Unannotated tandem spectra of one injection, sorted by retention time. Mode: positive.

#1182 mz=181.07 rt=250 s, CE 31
m/z	Abundance
133.09	61
134.14	100
135.11	22
149.01	34
161.07	2
162.08	5
163.11	9

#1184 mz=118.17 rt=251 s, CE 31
m/z	Abundance
72.10	100

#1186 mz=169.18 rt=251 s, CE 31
m/z	Abundance
107.12	4
109.13	3
123.14	10
136.98	34
140.32	2
141.14	21
150.15	94
151.09	100
152.15	4

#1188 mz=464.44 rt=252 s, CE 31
m/z	Abundance
305.89	2
335.15	2
452.97	100
453.93	3

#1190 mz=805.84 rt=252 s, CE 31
m/z	Abundance
512.43	3
574.65	4
578.00	14
579.15	3
631.26	13
631.90	6
634.48	10
679.87	3
683.12	4
684.26	3
707.33	6
720.72	5
721.45	3
722.16	2
724.45	21
725.44	2
730.17	2
736.13	2
744.42	10
745.29	10
746.16	5
752.05	3
752.89	3
756.18	6
762.09	100
763.15	10
771.06	5
793.88	5

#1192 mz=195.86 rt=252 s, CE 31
m/z	Abundance
89.17	3
133.11	3
134.15	16
135.19	9
136.10	2
137.11	3
149.07	2
150.13	3
151.09	6
154.06	5
163.26	23
163.97	100
167.09	6
168.18	2
177.09	14
178.09	9
179.04	4

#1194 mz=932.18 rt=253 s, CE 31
m/z	Abundance
537.99	19
579.27	3
636.79	35
660.12	4
690.32	3
693.29	3
707.28	17
709.12	2
738.37	42
759.39	3
794.96	9
814.00	2
843.16	2
853.05	3
858.32	34
859.01	6
864.35	100
865.33	7
868.01	3
901.12	2
902.52	3
903.67	3
907.68	3
910.27	3
913.71	4
914.84	2
916.06	3
916.91	7

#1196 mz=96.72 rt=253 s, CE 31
m/z	Abundance
55.18	50
59.21	3
67.26	12
68.51	7
69.20	82
78.11	4
79.20	100

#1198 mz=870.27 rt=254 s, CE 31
m/z	Abundance
523.41	14
582.50	23
679.49	12
740.19	26
762.29	18
766.42	25
767.05	100
775.59	14
778.45	13
791.61	34
799.65	14
814.18	19
817.45	28
818.42	14
819.58	19
826.94	12
831.56	11
832.25	13
837.04	35
838.37	22
840.74	13
842.23	37
842.90	15
848.51	15
851.70	16
855.34	25
856.32	25
857.11	26

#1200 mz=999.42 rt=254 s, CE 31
m/z	Abundance
501.35	4
542.29	3
557.78	5
803.48	3
870.51	5
875.80	8
876.43	3
888.48	2
911.90	4
917.94	13
923.88	4
932.52	55
934.57	7
935.71	4
949.62	22
955.51	100
981.38	4
983.52	3

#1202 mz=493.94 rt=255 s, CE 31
m/z	Abundance
221.20	2
229.72	2
251.54	3
273.52	3
305.92	3
320.53	2
335.15	3
349.85	2
364.43	2
476.39	2
482.32	100

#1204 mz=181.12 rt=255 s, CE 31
m/z	Abundance
132.11	3
133.12	62
134.10	100
135.16	22
148.97	38
160.98	3
162.09	6
163.06	8
164.17	2

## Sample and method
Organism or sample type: Rattus norvegicus
Instrument: Thermo Q Exactive Orbitrap
Run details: material: brain tissue; method: positive mode, reversed phase C18-PFP; chromatography: Reversed phase; ACE Excel 2 C18-PFP (100 x 2.1mm, 2um)
Data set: Cocaine administration and withdrawal
Accession: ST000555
